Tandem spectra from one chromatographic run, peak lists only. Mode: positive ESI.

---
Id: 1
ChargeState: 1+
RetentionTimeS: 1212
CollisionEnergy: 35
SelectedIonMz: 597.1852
masses: [273.153, 315.074, 339.069, 417.140, 434.990, 578.408, 579.168]
heights: [69.6, 3.4, 3.9, 17.7, 100.0, 4.9, 6.5]

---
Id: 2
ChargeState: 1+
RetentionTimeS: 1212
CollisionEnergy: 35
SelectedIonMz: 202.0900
masses: [81.102, 85.000, 113.121, 132.025, 156.100, 159.003, 184.941]
heights: [3.9, 5.8, 57.0, 57.9, 17.7, 8.4, 100.0]

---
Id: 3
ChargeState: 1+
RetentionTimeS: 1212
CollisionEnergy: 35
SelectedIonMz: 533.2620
masses: [209.026, 268.139, 323.082, 371.060, 397.226, 399.130, 439.235, 452.019, 466.526, 472.547, 474.717, 479.664, 489.057, 497.193, 497.863, 509.820, 510.804, 515.170]
heights: [66.4, 20.8, 23.3, 61.7, 22.8, 19.3, 36.7, 23.4, 23.5, 34.8, 54.2, 45.3, 66.3, 53.3, 33.0, 27.3, 40.6, 100.0]

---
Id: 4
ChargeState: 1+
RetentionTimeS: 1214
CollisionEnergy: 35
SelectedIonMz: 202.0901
masses: [85.082, 113.049, 131.969, 156.143, 159.055, 184.941]
heights: [6.7, 55.7, 58.4, 20.0, 9.6, 100.0]

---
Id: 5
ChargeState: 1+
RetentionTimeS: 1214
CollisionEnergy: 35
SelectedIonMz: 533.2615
masses: [191.142, 209.128, 267.332, 285.052, 370.308, 371.084, 394.261, 444.098, 451.658, 466.326, 471.993, 487.140, 489.222, 496.152, 496.983, 510.323, 514.335, 515.269]
heights: [30.1, 35.1, 12.6, 23.0, 11.1, 40.6, 10.9, 10.8, 21.3, 15.6, 11.1, 11.0, 39.0, 11.2, 28.0, 9.0, 19.6, 100.0]

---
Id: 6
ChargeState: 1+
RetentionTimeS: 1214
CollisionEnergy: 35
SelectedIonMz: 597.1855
masses: [273.114, 339.249, 380.958, 417.159, 434.975, 578.438, 579.154]
heights: [66.9, 3.2, 3.2, 20.3, 100.0, 9.5, 6.2]

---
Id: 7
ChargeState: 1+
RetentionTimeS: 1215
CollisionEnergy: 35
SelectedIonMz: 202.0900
masses: [98.111, 113.013, 132.010, 156.084, 159.126, 185.044]
heights: [23.8, 56.5, 62.4, 16.3, 9.4, 100.0]

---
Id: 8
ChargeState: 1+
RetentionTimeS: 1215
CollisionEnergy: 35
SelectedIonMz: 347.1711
masses: [185.126, 188.075, 216.186, 224.132, 233.033, 238.274, 260.278, 275.175, 286.117, 287.299, 301.050, 301.878, 303.114, 304.282, 317.145, 329.036, 329.760, 330.711]
heights: [7.1, 12.3, 21.7, 6.7, 15.6, 9.3, 11.3, 6.3, 7.2, 11.4, 16.0, 20.1, 19.6, 7.4, 11.7, 100.0, 27.0, 19.0]

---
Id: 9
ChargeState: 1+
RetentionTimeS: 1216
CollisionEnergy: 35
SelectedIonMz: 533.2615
masses: [190.999, 209.006, 284.998, 308.146, 371.095, 391.008, 407.494, 452.057, 454.889, 479.385, 489.138, 497.524, 514.516, 515.319, 516.225, 523.569, 524.283, 524.943]
heights: [22.5, 29.7, 17.1, 13.6, 18.4, 14.3, 19.6, 22.7, 22.1, 18.6, 61.4, 33.2, 26.8, 100.0, 20.1, 23.2, 17.0, 18.0]

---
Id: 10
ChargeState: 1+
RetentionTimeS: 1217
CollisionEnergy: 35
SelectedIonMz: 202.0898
masses: [85.080, 98.088, 113.058, 132.056, 156.078, 159.097, 184.937]
heights: [6.6, 22.1, 59.5, 60.2, 13.2, 9.0, 100.0]

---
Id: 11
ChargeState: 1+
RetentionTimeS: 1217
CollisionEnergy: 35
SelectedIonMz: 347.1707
masses: [149.038, 201.131, 243.034, 267.016, 273.258, 274.787, 276.799, 278.971, 287.241, 296.053, 301.318, 311.268, 317.069, 318.851, 329.193, 330.185, 332.247, 337.929]
heights: [9.2, 8.5, 9.0, 7.9, 8.4, 11.5, 8.2, 8.0, 5.7, 11.8, 12.2, 12.1, 27.3, 7.0, 26.0, 6.4, 8.6, 100.0]

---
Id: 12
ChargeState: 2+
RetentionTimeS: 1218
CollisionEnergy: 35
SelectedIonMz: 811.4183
masses: [666.552, 680.372, 681.326, 723.005, 728.138, 736.329, 736.975, 737.911, 788.335, 789.066, 793.654, 802.092, 1066.439, 1164.550, 1165.504, 1166.548, 1221.498, 1222.562]
heights: [12.8, 58.2, 3.5, 11.3, 4.9, 12.4, 100.0, 6.7, 14.2, 7.0, 12.5, 5.5, 6.2, 9.9, 15.6, 5.7, 4.0, 8.3]

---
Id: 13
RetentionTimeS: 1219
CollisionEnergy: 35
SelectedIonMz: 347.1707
masses: [143.114, 201.091, 208.178, 257.229, 268.885, 275.231, 277.202, 279.145, 285.119, 302.964, 311.189, 319.039, 326.078, 326.978, 329.244, 330.247, 331.147, 338.238]
heights: [6.8, 22.6, 6.7, 8.2, 7.5, 11.4, 9.4, 7.1, 7.4, 14.8, 9.7, 7.6, 18.3, 6.0, 100.0, 11.1, 6.0, 49.5]

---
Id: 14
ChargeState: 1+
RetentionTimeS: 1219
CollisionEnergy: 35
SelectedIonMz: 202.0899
masses: [81.026, 85.021, 98.111, 113.034, 131.986, 156.163, 159.111, 184.938]
heights: [5.2, 8.2, 21.8, 54.5, 59.2, 15.2, 9.1, 100.0]

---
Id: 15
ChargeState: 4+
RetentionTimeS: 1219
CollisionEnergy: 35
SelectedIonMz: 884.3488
masses: [834.951, 839.411, 846.936, 851.434, 855.810, 864.664, 866.867, 868.902, 871.336, 1061.318, 1061.939, 1067.453, 1068.650, 1074.545, 1080.464, 1086.167, 1086.895, 1124.065]
heights: [33.2, 32.5, 48.1, 41.0, 33.4, 51.0, 98.4, 100.0, 91.6, 33.3, 22.7, 63.8, 27.6, 52.7, 92.3, 69.5, 66.7, 25.3]

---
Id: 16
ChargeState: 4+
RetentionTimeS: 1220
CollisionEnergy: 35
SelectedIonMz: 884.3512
masses: [846.985, 851.778, 856.050, 859.906, 866.300, 867.222, 869.292, 871.324, 873.172, 1061.309, 1062.001, 1067.593, 1074.470, 1080.211, 1080.958, 1086.257, 1086.939, 1130.175]
heights: [32.1, 28.3, 24.0, 19.0, 21.8, 50.6, 90.7, 100.0, 18.9, 23.5, 25.0, 60.8, 23.9, 22.8, 41.7, 71.1, 59.1, 28.6]

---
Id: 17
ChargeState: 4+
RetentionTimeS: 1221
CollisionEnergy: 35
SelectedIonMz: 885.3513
masses: [839.544, 844.374, 847.043, 856.103, 864.624, 866.936, 868.925, 869.798, 871.564, 1061.740, 1067.673, 1068.463, 1075.301, 1080.370, 1081.235, 1086.783, 1118.746, 1130.315]
heights: [20.2, 15.4, 17.1, 35.8, 34.1, 49.4, 66.4, 35.1, 100.0, 36.4, 44.1, 17.0, 24.7, 20.7, 33.4, 63.6, 17.5, 16.3]

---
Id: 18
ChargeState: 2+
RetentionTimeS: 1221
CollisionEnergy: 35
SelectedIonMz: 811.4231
masses: [666.249, 680.242, 680.994, 722.987, 728.185, 736.758, 737.505, 788.456, 793.509, 802.066, 995.510, 1065.456, 1066.393, 1164.626, 1165.604, 1166.489, 1221.752, 1222.599]
heights: [13.1, 44.1, 18.4, 14.7, 6.6, 100.0, 34.5, 22.6, 9.8, 6.6, 4.9, 4.8, 7.9, 9.7, 17.4, 5.8, 4.8, 7.6]

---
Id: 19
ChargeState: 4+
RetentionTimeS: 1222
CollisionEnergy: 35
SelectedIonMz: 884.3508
masses: [810.825, 844.547, 856.052, 862.143, 864.315, 866.874, 868.965, 871.154, 871.831, 1061.374, 1067.422, 1068.210, 1074.603, 1080.426, 1081.260, 1086.367, 1087.063, 1130.156]
heights: [19.5, 23.8, 36.5, 24.8, 38.9, 62.5, 100.0, 63.8, 47.6, 19.3, 48.9, 28.6, 42.0, 53.0, 24.8, 77.1, 30.2, 23.5]

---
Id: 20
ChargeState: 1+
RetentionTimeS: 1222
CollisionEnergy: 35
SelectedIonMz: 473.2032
masses: [162.872, 189.183, 207.118, 224.938, 231.052, 248.974, 293.216, 392.104, 429.190, 436.526, 437.178, 454.039, 455.015, 463.779]
heights: [3.2, 5.5, 100.0, 8.8, 12.0, 21.5, 3.6, 7.4, 8.9, 8.3, 18.6, 20.5, 97.3, 3.1]

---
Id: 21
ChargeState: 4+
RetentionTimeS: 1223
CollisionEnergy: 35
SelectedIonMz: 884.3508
masses: [834.869, 839.000, 847.714, 851.347, 855.779, 864.763, 866.593, 867.195, 868.677, 871.254, 1061.485, 1067.332, 1074.641, 1080.244, 1080.902, 1086.354, 1118.258, 1129.867]
heights: [23.0, 18.0, 22.5, 22.1, 31.1, 23.5, 23.9, 25.0, 100.0, 79.0, 28.7, 43.0, 25.5, 52.0, 25.2, 89.0, 18.2, 21.4]

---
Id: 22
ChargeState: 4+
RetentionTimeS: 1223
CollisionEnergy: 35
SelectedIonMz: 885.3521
masses: [844.733, 851.649, 855.981, 864.401, 865.186, 866.939, 867.669, 868.709, 869.326, 871.525, 1061.937, 1067.712, 1075.455, 1080.233, 1081.061, 1086.460, 1087.136, 1130.508]
heights: [20.7, 31.5, 21.2, 29.1, 41.7, 34.6, 23.6, 40.0, 68.8, 100.0, 31.8, 43.6, 21.1, 18.2, 45.1, 46.2, 31.6, 17.6]

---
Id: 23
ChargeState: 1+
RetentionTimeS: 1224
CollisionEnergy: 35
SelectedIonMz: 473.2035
masses: [149.104, 161.064, 189.230, 207.087, 224.758, 230.996, 248.958, 293.297, 311.290, 392.026, 419.050, 436.877, 453.957, 454.791]
heights: [8.1, 4.5, 16.9, 100.0, 4.8, 10.3, 19.6, 3.1, 6.0, 4.4, 3.9, 17.9, 11.9, 87.8]

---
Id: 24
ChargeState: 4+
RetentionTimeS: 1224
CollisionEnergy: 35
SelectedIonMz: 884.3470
masses: [830.542, 835.051, 839.745, 847.193, 851.472, 855.700, 864.305, 864.957, 866.945, 868.923, 871.421, 1062.086, 1067.843, 1074.984, 1080.771, 1086.116, 1086.802, 1124.397]
heights: [16.8, 23.3, 16.1, 21.2, 27.7, 18.7, 25.3, 17.7, 51.5, 86.9, 100.0, 22.6, 27.4, 32.1, 45.4, 35.3, 58.3, 25.0]

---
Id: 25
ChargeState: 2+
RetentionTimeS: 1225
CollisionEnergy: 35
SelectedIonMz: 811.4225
masses: [666.191, 666.991, 680.230, 681.009, 722.776, 723.415, 728.139, 736.910, 788.307, 789.092, 793.631, 995.518, 1065.371, 1066.477, 1164.473, 1165.553, 1166.544, 1222.550]
heights: [8.5, 3.2, 37.2, 11.7, 9.9, 4.1, 3.2, 100.0, 12.0, 10.8, 7.9, 3.3, 4.5, 6.2, 5.6, 16.0, 4.0, 5.7]

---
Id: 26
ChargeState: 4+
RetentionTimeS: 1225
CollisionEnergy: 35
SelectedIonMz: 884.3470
masses: [830.203, 834.766, 839.109, 851.295, 855.783, 863.967, 864.794, 866.647, 868.572, 871.145, 1055.204, 1061.563, 1067.487, 1068.432, 1074.219, 1074.873, 1080.322, 1086.298]
heights: [19.1, 18.2, 26.6, 31.0, 49.6, 32.1, 31.4, 76.7, 100.0, 72.1, 17.6, 30.0, 42.7, 15.3, 17.7, 21.9, 86.3, 69.6]

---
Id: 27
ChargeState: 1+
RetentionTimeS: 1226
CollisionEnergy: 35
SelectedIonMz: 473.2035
masses: [189.155, 207.063, 231.074, 248.931, 311.313, 419.058, 428.937, 437.109, 454.861, 463.841]
heights: [7.9, 100.0, 10.9, 12.6, 6.6, 4.3, 6.0, 15.9, 83.3, 3.1]

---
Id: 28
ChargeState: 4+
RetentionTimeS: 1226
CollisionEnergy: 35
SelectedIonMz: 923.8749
masses: [868.826, 873.260, 875.810, 880.371, 884.818, 887.281, 891.790, 893.793, 894.995, 896.281, 897.989, 900.573, 904.992, 1067.387, 1086.290, 1167.171, 1173.339, 1206.094]
heights: [18.6, 16.3, 22.8, 21.1, 12.5, 10.2, 25.0, 14.1, 16.8, 39.4, 26.3, 79.9, 70.3, 13.0, 14.5, 28.4, 100.0, 11.2]

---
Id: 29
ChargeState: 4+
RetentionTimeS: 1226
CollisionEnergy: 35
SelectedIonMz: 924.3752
masses: [871.653, 875.926, 880.443, 889.480, 891.982, 893.643, 895.985, 896.681, 897.896, 900.386, 901.041, 905.053, 905.713, 908.294, 1086.669, 1167.943, 1173.460, 1174.341]
heights: [24.3, 25.8, 36.2, 19.9, 22.1, 34.3, 30.6, 29.9, 17.8, 36.0, 41.6, 74.1, 19.9, 17.4, 20.2, 24.1, 100.0, 21.3]

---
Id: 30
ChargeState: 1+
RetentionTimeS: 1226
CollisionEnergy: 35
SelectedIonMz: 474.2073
masses: [207.056, 249.075, 308.205, 311.383, 312.351, 342.151, 345.224, 381.277, 382.878, 400.922, 414.335, 415.159, 420.056, 437.891, 449.175, 455.870, 456.759, 465.213]
heights: [18.2, 12.7, 92.9, 13.2, 16.6, 15.3, 42.3, 11.9, 14.3, 11.7, 84.5, 33.4, 15.0, 31.6, 22.1, 100.0, 52.5, 12.7]

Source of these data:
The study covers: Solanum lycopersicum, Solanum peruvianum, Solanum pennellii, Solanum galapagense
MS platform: LTQ-FT (Thermo Fisher Scientific)
This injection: cultivar: Micro-Tom; organism: Solanum lycopersicum; tissue: fruit
Study: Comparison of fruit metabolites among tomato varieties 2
